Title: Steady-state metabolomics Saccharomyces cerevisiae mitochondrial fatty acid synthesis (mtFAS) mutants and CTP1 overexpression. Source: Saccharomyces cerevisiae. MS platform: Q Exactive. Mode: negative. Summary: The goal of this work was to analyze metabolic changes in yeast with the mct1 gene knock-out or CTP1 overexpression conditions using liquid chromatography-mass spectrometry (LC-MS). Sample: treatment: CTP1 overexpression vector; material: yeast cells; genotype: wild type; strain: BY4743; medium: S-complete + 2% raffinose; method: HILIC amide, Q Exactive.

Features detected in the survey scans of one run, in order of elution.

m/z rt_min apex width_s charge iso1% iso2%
133.051 6.25 6.3e6 25 - - -
487.195 6.25 2.9e6 2 1 21 6
96.960 6.25 2.3e6 2 - - -
125.929 6.25 2.0e6 5 - - -
348.983 6.25 4.2e6 6 - - -
151.026 6.25 2.0e6 2 - - -
375.131 6.26 1.5e6 5 1 21 -
255.935 6.27 2.8e6 5 1 20 3
210.945 6.27 9.0e6 5 1 3 3
151.026 6.27 1.8e6 1 1 9 -
252.941 6.27 1.7e6 5 1 6 10
334.013 6.30 1.5e6 7 1 19 -
89.025 6.32 2.5e6 6 - - -
89.025 6.36 2.3e6 6 1 6 -
239.988 6.36 2.2e6 7 - - -
134.048 6.39 3.6e6 41 - - -
494.085 6.39 1.7e6 8 1 27 8
98.025 6.39 1.6e6 11 - - -
106.041 6.40 2.4e6 1 - - -
176.003 6.42 2.0e6 8 - - -
184.010 6.52 1.3e6 33 - - -
231.135 6.53 2.0e6 7 1 12 -
188.099 6.56 1.5e6 10 - - -
201.026 6.57 3.5e6 35 - - -
142.088 6.58 1.6e6 7 - - -
384.183 6.59 2.9e6 4 - - -
386.182 6.59 1.9e6 4 - - -
115.921 6.60 1.4e6 8 - - -
144.103 6.60 4.1e6 8 - - -
288.018 6.60 1.8e6 7 1 13 3
376.142 6.61 2.9e6 6 - - -
273.070 6.61 2.3e6 7 1 9 -
442.105 6.61 1.6e6 6 1 26 -
88.041 6.62 2.2e6 1 - - -
215.083 6.64 4.3e6 9 1 13 -
146.083 6.66 1.7e6 7 1 6 -
318.029 6.67 6.0e6 6 1 14 2
88.041 6.67 6.0e6 4 1 4 -
243.081 6.68 1.5e6 5 1 11 6
116.036 6.74 2.7e6 1 - - -
109.041 6.74 1.8e6 1 - - -
229.119 6.74 2.8e6 4 - - -
146.966 6.74 2.0e6 15 - - -
111.020 6.75 4.4e6 1 - - -
245.039 6.75 1.8e6 4 - - -
128.072 6.75 1.4e6 4 - - -
246.075 6.75 1.3e6 8 - - -
109.041 6.76 2.4e6 2 - - -
106.041 6.76 2.1e6 1 - - -
259.987 6.76 2.0e6 4 - - -
351.133 6.76 1.8e6 11 - - -
164.066 6.77 2.6e6 2 - - -
203.088 6.78 7.5e6 5 - - -
161.065 6.78 1.6e6 5 - - -
111.020 6.78 6.1e6 2 - - -
136.892 6.78 4.6e6 9 - - -
98.025 6.78 2.1e6 6 - - -
135.895 6.78 2.0e6 9 1 15 -
74.025 6.79 7.3e6 7 1 3 -
164.065 6.79 3.0e6 4 - - -
205.089 6.80 1.9e6 3 - - -
132.868 6.81 6.8e6 7 - - -
164.065 6.82 3.7e6 4 - - -
308.010 6.82 1.7e6 6 - - -
164.063 6.82 1.6e6 6 - - -
146.927 6.82 1.4e6 5 - - -
285.086 6.82 1.3e6 7 - - -
111.020 6.82 8.0e6 5 - - -
123.902 6.82 1.6e6 5 - - -
163.062 6.82 2.0e6 4 - - -
116.036 6.83 7.7e6 6 1 6 -
188.039 6.83 2.9e6 5 - - -
268.999 6.83 1.7e6 7 - - -
261.041 6.83 1.6e6 7 - - -
367.106 6.83 1.5e6 10 - - -
288.060 6.83 7.3e6 6 1 12 -
217.119 6.83 6.3e6 5 1 16 -
134.865 6.83 4.5e6 6 - - -
332.146 6.83 4.2e6 4 - - -
261.109 6.83 3.5e6 4 - - -
594.155 6.83 3.2e6 7 - - -
423.089 6.83 2.2e6 5 1 39 78
262.093 6.83 2.2e6 4 - - -
136.863 6.83 2.0e6 5 - - -
484.102 6.83 1.4e6 8 - - -
555.143 6.83 1.3e6 7 - - -
231.077 6.84 4.3e6 9 - - -
209.049 6.84 3.1e6 4 - - -
205.089 6.84 2.9e6 2 - - -
273.998 6.84 1.3e6 4 - - -
180.067 6.84 5.6e6 8 - - -
633.166 6.84 3.1e6 6 1 36 45
633.232 6.84 2.6e6 4 - - -
135.032 6.84 2.2e6 40 - - -
445.092 6.84 2.1e6 9 1 29 -
194.906 6.84 1.8e6 7 - - -
173.093 6.84 1.8e6 5 - - -
227.140 6.84 1.4e6 6 - - -
672.177 6.85 3.8e6 4 1 42 52
244.130 6.85 2.6e6 4 - - -
